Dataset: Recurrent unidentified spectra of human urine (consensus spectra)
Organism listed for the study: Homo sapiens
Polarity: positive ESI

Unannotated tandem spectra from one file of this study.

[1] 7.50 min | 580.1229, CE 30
(105.0338, 53), (196.0266, 73), (214.0371, 119), (222.0057, 106), (240.0163, 790), (258.0087, 102), (258.0267, 567), (313.0848, 65), (317.0600, 43), (331.0949, 552), (344.0424, 46), (349.1057, 66), (357.0742, 201), (361.0503, 53), (375.0850, 46), (401.0641, 999), (419.0759, 224)

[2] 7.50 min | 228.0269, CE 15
(157.9920, 19), (158.9880, 13), (175.1480, 23), (182.0036, 24), (182.1538, 23), (184.0370, 105), (185.9870, 15), (186.9830, 38), (200.0142, 205), (201.0097, 20), (205.0178, 20), (210.0872, 25), (210.1124, 22), (211.0037, 30), (211.0796, 24), (223.0278, 14), (223.0466, 11), (228.0268, 999)

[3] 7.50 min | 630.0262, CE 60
(169.0173, 290), (187.0278, 141), (194.9966, 339), (208.0282, 782), (213.0071, 381), (224.0230, 270), (226.0387, 281), (236.0052, 151), (238.9924, 469), (241.0258, 135), (252.0002, 210), (254.0159, 970), (254.9873, 354), (257.0029, 873), (270.0108, 584), (272.0264, 999), (272.9979, 477), (288.0213, 848)

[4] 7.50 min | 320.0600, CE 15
(105.0337, 83), (157.0294, 31), (186.0196, 666), (234.0233, 33), (234.9929, 70), (272.0563, 85), (276.0457, 62), (279.0482, 65), (320.0598, 999)

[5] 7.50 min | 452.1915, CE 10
(276.1590, 24), (452.1912, 999)

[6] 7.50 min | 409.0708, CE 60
(56.9649, 855), (162.0226, 195), (163.0067, 87), (165.0223, 121), (174.0226, 81), (180.0332, 202), (181.0173, 150), (183.0328, 55), (192.0332, 905), (204.0333, 88), (210.0437, 999), (222.0437, 190), (228.0543, 75)

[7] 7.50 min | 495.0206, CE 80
(56.9649, 614), (162.0227, 107), (180.0334, 105), (192.0332, 179), (195.9740, 144), (196.9819, 204), (208.0282, 192), (210.0437, 161), (211.9689, 78), (213.9846, 314), (214.9924, 243), (215.9766, 82), (220.9820, 82), (238.9924, 522), (254.9873, 251), (257.0030, 999), (272.9978, 321), (275.0136, 113)

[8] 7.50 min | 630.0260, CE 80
(56.9649, 216), (151.0068, 73), (169.0173, 239), (187.0279, 119), (196.9819, 91), (208.0281, 256), (213.9846, 128), (214.9925, 94), (220.9819, 67), (224.0231, 92), (226.0388, 97), (238.9925, 560), (254.0161, 83), (254.9873, 303), (257.0030, 999), (272.0265, 78), (272.9979, 373), (275.0136, 96)

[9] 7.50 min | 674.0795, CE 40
(192.0336, 82), (210.0441, 114), (218.0128, 72), (236.0233, 539), (252.0006, 53), (254.0162, 272), (254.0338, 348), (270.0111, 279), (272.0268, 293), (288.0216, 529), (315.9623, 145), (333.9730, 999), (351.9836, 218), (356.0508, 68), (371.0741, 119), (374.0617, 44), (389.0847, 402), (415.0639, 252)

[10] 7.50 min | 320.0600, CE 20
(157.0294, 45), (186.0197, 999), (272.0564, 72), (302.1387, 95), (320.0597, 334)

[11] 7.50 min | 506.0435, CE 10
(202.0476, 26), (416.0443, 317), (417.0423, 47), (425.0500, 43), (426.0863, 180), (444.0958, 17), (506.0434, 999)

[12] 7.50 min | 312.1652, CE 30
(59.0486, 99), (73.0279, 107), (87.0436, 188), (89.0591, 101), (89.9631, 112), (103.0386, 721), (103.0749, 226), (132.9690, 117), (139.9788, 82), (147.0648, 81), (180.0874, 113), (185.0104, 189), (227.0187, 98), (253.0657, 747), (254.0691, 999), (255.0704, 96), (294.0615, 135), (295.0963, 165)

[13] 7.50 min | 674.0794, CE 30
(236.0234, 92), (254.0339, 60), (288.0215, 46), (315.9624, 128), (333.9731, 827), (351.9835, 191), (371.0736, 43), (389.0847, 158), (415.0639, 999), (495.0212, 69)

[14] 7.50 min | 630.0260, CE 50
(169.0173, 62), (194.9966, 212), (208.0282, 234), (213.0072, 233), (224.0232, 82), (226.0388, 95), (252.0002, 135), (254.0159, 540), (254.9873, 58), (257.0031, 108), (270.0109, 590), (272.0265, 548), (272.9980, 84), (288.0214, 999), (333.9728, 337), (351.9833, 73), (356.0263, 80), (374.0370, 108)

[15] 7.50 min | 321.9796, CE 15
(242.0225, 999), (280.9794, 48), (321.9795, 389)

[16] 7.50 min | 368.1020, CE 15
(105.0335, 8), (166.0860, 8), (189.0435, 57), (192.0656, 19), (207.0540, 64), (296.0602, 17), (297.1053, 8), (304.1572, 12), (310.0396, 64), (324.0516, 14), (324.0704, 15), (325.0635, 46), (327.0643, 8), (328.0500, 41), (340.0495, 10), (344.9946, 37), (363.0059, 18), (368.1015, 999)

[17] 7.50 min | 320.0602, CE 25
(87.0442, 41), (105.0337, 114), (118.0652, 82), (186.0197, 999), (232.1142, 59), (233.9853, 66), (236.0230, 74), (237.0268, 83), (254.0339, 42), (255.0373, 48), (276.0463, 47), (320.0587, 122)

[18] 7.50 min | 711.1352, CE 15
(334.0238, 53), (356.0444, 147), (394.0448, 999), (397.0740, 41), (412.0548, 110)

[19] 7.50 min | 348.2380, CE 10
(348.0694, 60), (348.2381, 999)

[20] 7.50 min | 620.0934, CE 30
(224.0289, 143), (258.0047, 111), (276.0149, 42), (393.0734, 84), (419.0525, 999), (437.0640, 41), (457.0500, 72), (459.0454, 499), (477.0564, 224), (600.0866, 43), (620.0937, 122)

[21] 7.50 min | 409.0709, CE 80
(56.9649, 999), (162.0227, 93), (163.0066, 46), (165.0224, 40), (180.0331, 120), (181.0171, 85), (192.0332, 67), (210.0439, 64)

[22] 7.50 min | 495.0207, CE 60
(56.9649, 157), (192.0332, 584), (208.0281, 431), (210.0438, 692), (224.0228, 164), (226.0386, 184), (236.0232, 71), (238.9924, 550), (241.0255, 83), (252.0005, 80), (254.0159, 392), (254.9873, 285), (257.0030, 999), (270.0107, 209), (272.0264, 434), (272.9978, 353), (275.0134, 105), (288.0214, 284)

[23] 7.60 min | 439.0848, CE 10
(189.1516, 9), (263.0524, 121), (439.0847, 999)

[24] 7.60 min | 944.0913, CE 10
(52.9943, 46), (87.0806, 67), (90.9155, 63), (136.9284, 71), (198.0585, 90), (321.9077, 74), (393.0081, 68), (405.7914, 62), (483.0742, 68), (491.9953, 161), (495.3813, 66), (610.4007, 70), (630.0259, 999)

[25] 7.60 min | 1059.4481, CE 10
(72.0328, 59), (107.9917, 58), (112.1312, 65), (132.0364, 62), (203.1020, 88), (204.0873, 63), (292.1028, 105), (348.0203, 62), (366.1403, 196), (403.2190, 999), (454.1548, 81), (491.2342, 96), (606.2988, 683), (657.2357, 197), (795.8984, 59), (849.3604, 59), (880.2136, 67), (1003.0269, 58)

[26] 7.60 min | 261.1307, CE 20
(261.1309, 999)

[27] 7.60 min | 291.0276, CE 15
(182.9951, 122), (206.0111, 999), (247.0392, 43), (291.0308, 50)

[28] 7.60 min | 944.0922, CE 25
(315.9627, 145), (333.9734, 999), (351.9842, 244), (352.0164, 43), (374.0377, 191), (392.0489, 60), (453.9948, 102), (491.9954, 129), (630.0261, 128)

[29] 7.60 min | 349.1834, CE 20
(269.0333, 7), (349.1838, 999)

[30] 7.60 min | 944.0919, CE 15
(220.0400, 52), (315.9647, 99), (321.9786, 68), (333.9727, 253), (351.9840, 95), (374.0371, 56), (412.0370, 192), (451.9540, 47), (453.9615, 58), (453.9950, 735), (472.0040, 91), (473.9851, 108), (491.9950, 999), (510.0049, 94), (550.0696, 72), (630.0273, 823), (648.2748, 43), (726.4576, 43)

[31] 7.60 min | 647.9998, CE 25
(253.9785, 565), (271.9892, 406), (390.0105, 50), (392.0104, 999), (393.0089, 47), (430.0108, 102)

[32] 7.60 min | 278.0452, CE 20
(192.0333, 133), (210.0441, 221), (218.0128, 129), (227.0228, 128), (234.0552, 49), (235.0394, 48), (236.0232, 999), (237.0071, 171), (245.0338, 64), (252.0658, 45), (254.0339, 565), (255.0177, 46), (278.0460, 72)

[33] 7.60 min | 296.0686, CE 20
(85.9962, 17), (208.0142, 157), (211.0051, 21), (232.9272, 16), (234.0205, 18), (236.0231, 23), (237.0194, 17), (250.1437, 16), (252.0410, 270), (254.0343, 23), (255.0549, 42), (257.9610, 18), (268.0495, 20), (272.9746, 30), (273.0646, 24), (290.9847, 17), (294.0519, 28), (296.0673, 999)

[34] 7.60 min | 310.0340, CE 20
(182.9950, 127), (225.0173, 999), (251.0916, 74), (269.0445, 53)

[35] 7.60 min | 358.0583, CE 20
(182.0274, 999), (182.0814, 312), (182.1180, 66), (296.0576, 144), (310.0436, 44), (314.0677, 954), (340.0485, 45), (358.0587, 371)

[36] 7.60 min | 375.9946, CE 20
(165.0545, 87), (200.0709, 47), (215.0226, 73), (288.0212, 44), (315.9620, 151), (333.9725, 999), (351.9831, 206)

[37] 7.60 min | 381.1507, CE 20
(61.0398, 313), (81.0697, 42), (109.0648, 43), (114.0661, 47), (127.0756, 999), (192.9783, 58), (194.9576, 90), (199.0212, 106), (205.0468, 237), (205.0838, 429), (205.0962, 64), (205.1335, 47), (206.0805, 47), (216.0979, 76), (236.0230, 47), (338.9702, 48)

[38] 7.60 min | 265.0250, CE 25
(58.0654, 46), (84.9601, 161), (102.9706, 40), (237.0302, 189), (255.0407, 999), (265.0253, 83)

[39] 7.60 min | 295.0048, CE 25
(136.0757, 90), (198.0586, 94), (205.0176, 41), (214.9548, 69), (226.0010, 79), (228.0334, 46), (238.9545, 454), (253.9779, 591), (256.9651, 999), (262.0397, 51), (271.9884, 613), (274.9751, 44), (279.9957, 551)

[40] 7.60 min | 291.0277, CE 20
(116.9722, 94), (182.9954, 486), (206.0114, 999), (248.9011, 65), (267.8717, 43)

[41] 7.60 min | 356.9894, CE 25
(163.0871, 75), (252.0006, 41), (254.0166, 75), (270.0115, 264), (272.0271, 80), (288.0221, 432), (309.1818, 67), (315.9622, 143), (333.9734, 999), (351.9839, 212)

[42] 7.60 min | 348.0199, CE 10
(348.0198, 999), (348.2021, 78)

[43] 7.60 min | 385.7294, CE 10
(88.0389, 70), (200.1390, 487), (201.1427, 35), (228.1339, 512), (229.1379, 43), (285.1554, 67), (325.1073, 28), (326.0376, 21), (328.7081, 46), (376.7240, 60), (377.2160, 132), (377.7177, 43), (385.7294, 999)

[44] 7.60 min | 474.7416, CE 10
(92.9752, 26), (125.0191, 30), (149.8411, 27), (192.8920, 26), (236.1647, 30), (307.7059, 26), (313.1508, 45), (328.2629, 25), (331.1604, 64), (393.7099, 29), (393.8200, 25), (402.7108, 34), (403.2151, 37), (428.0166, 24), (444.2455, 38), (465.7347, 102), (466.2336, 26), (474.7405, 999)

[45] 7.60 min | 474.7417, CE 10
(66.8858, 22), (145.0609, 24), (232.0938, 39), (272.6952, 21), (298.2356, 20), (300.1308, 26), (303.1646, 25), (313.1512, 72), (331.1620, 73), (393.7093, 28), (398.7747, 21), (402.7144, 69), (434.9965, 22), (444.2458, 42), (454.0796, 24), (465.7356, 124), (466.2341, 39), (474.7415, 999)

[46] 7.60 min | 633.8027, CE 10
(60.9585, 16), (69.9945, 18), (95.1248, 17), (192.7844, 17), (193.1835, 17), (255.2850, 17), (299.9015, 18), (304.0658, 18), (347.9106, 17), (453.1422, 16), (457.1866, 19), (485.5690, 15), (508.2155, 17), (512.1389, 23), (519.9155, 16), (533.7610, 21), (559.1096, 17), (633.8027, 999)

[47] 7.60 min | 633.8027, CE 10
(85.0303, 17), (137.0428, 17), (210.2392, 10), (237.0005, 10), (263.1503, 10), (320.0598, 23), (392.7939, 16), (403.2857, 16), (457.1865, 73), (481.2169, 17), (507.1510, 25), (512.1400, 133), (513.1435, 23), (533.7637, 22), (627.1238, 18), (633.8025, 999)

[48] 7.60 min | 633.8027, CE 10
(89.8788, 22), (131.0052, 26), (148.8558, 22), (178.8860, 24), (251.9981, 29), (273.3136, 30), (457.1870, 76), (459.1872, 29), (482.2588, 25), (502.9838, 19), (507.1523, 44), (512.1402, 88), (513.1437, 39), (567.0961, 27), (573.0687, 24), (590.6395, 25), (628.8186, 25), (633.8024, 999)

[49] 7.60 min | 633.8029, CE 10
(55.9287, 18), (105.8624, 14), (153.1337, 16), (178.2257, 28), (211.0732, 16), (329.2819, 15), (394.8793, 16), (400.9424, 19), (434.2281, 9), (445.3780, 15), (530.8664, 16), (618.2596, 14), (633.8026, 999)

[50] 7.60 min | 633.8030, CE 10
(53.0476, 12), (150.0539, 16), (286.7672, 15), (300.9156, 17), (404.2914, 15), (427.8107, 16), (429.2724, 16), (457.1866, 43), (495.1092, 19), (507.1505, 20), (512.1413, 99), (513.1423, 32), (578.0355, 14), (633.8026, 999)

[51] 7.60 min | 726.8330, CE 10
(158.9791, 46), (160.0004, 50), (206.9429, 52), (214.7583, 46), (243.8664, 43), (285.7065, 51), (297.1614, 46), (333.0381, 46), (349.7259, 49), (524.0987, 48), (525.1904, 45), (530.9258, 50), (553.5635, 49), (595.8393, 47), (605.1974, 46), (617.8194, 44), (653.6653, 44), (726.8329, 999)

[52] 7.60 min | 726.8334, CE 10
(64.9931, 19), (71.0429, 16), (107.9592, 30), (112.9658, 29), (192.0230, 29), (211.8657, 25), (301.3230, 33), (326.0378, 40), (341.4101, 31), (345.1393, 47), (350.2105, 26), (470.3243, 16), (512.1855, 29), (518.7809, 31), (530.0286, 31), (714.8529, 27), (726.8323, 999)

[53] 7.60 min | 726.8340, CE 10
(54.8934, 20), (60.9321, 19), (106.1278, 33), (154.8449, 37), (162.0492, 20), (178.2245, 106), (202.8722, 34), (325.9514, 21), (392.0499, 28), (408.4736, 32), (412.1244, 34), (527.6021, 37), (638.1575, 36), (668.3470, 31), (724.1478, 31), (726.8328, 999)

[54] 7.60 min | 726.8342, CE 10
(127.0408, 27), (145.8489, 29), (150.0462, 16), (165.8128, 20), (235.1118, 15), (306.3790, 27), (326.0378, 90), (328.1851, 24), (456.9545, 38), (509.4765, 29), (523.4303, 25), (542.5025, 28), (585.6152, 28), (626.9831, 28), (666.1512, 28), (677.5634, 28), (726.8334, 999)

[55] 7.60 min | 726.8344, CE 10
(64.9144, 34), (86.0319, 36), (127.9127, 33), (170.8302, 31), (326.0378, 79), (350.3708, 34), (358.1822, 21), (384.4199, 32), (499.2141, 33), (521.4747, 31), (536.1411, 33), (548.3566, 34), (582.7511, 33), (726.8332, 999)

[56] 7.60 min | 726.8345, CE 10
(67.9267, 59), (71.9530, 37), (81.1150, 58), (118.8384, 38), (132.9538, 56), (165.0601, 53), (235.0511, 57), (253.7153, 59), (326.0377, 84), (396.9039, 58), (446.0518, 58), (525.3166, 56), (538.6135, 55), (594.8376, 65), (612.9384, 58), (670.3109, 63), (681.3871, 58), (726.8334, 999)

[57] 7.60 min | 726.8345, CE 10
(108.1311, 39), (242.1988, 37), (326.0377, 49), (330.1191, 33), (333.2313, 37), (384.0924, 37), (400.9556, 33), (425.9077, 35), (514.2526, 40), (624.3243, 37), (638.3739, 39), (726.8331, 999)

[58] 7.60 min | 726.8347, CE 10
(65.0198, 27), (68.9584, 25), (89.0666, 25), (120.0802, 23), (126.0208, 26), (159.8007, 25), (176.0452, 28), (223.8425, 24), (225.2285, 23), (305.9045, 21), (326.0375, 40), (345.1396, 33), (478.4427, 23), (503.8690, 26), (504.8357, 26), (517.0528, 27), (696.1340, 24), (726.8333, 999)

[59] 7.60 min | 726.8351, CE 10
(79.0267, 21), (98.0021, 19), (117.9862, 25), (154.9583, 40), (157.1726, 29), (213.2465, 21), (220.0403, 37), (326.0384, 109), (554.8591, 42), (570.2518, 40), (611.5341, 37), (615.9993, 39), (682.2474, 37), (695.0994, 35), (699.0204, 31), (699.0950, 43), (726.8348, 999)

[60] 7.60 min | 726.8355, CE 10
(85.0135, 36), (85.9773, 20), (86.9186, 38), (110.9227, 21), (148.1543, 34), (169.0547, 42), (190.0156, 20), (226.1678, 33), (250.0866, 36), (253.2125, 36), (344.9681, 34), (392.0512, 23), (462.5155, 35), (716.3407, 39), (726.8336, 999)
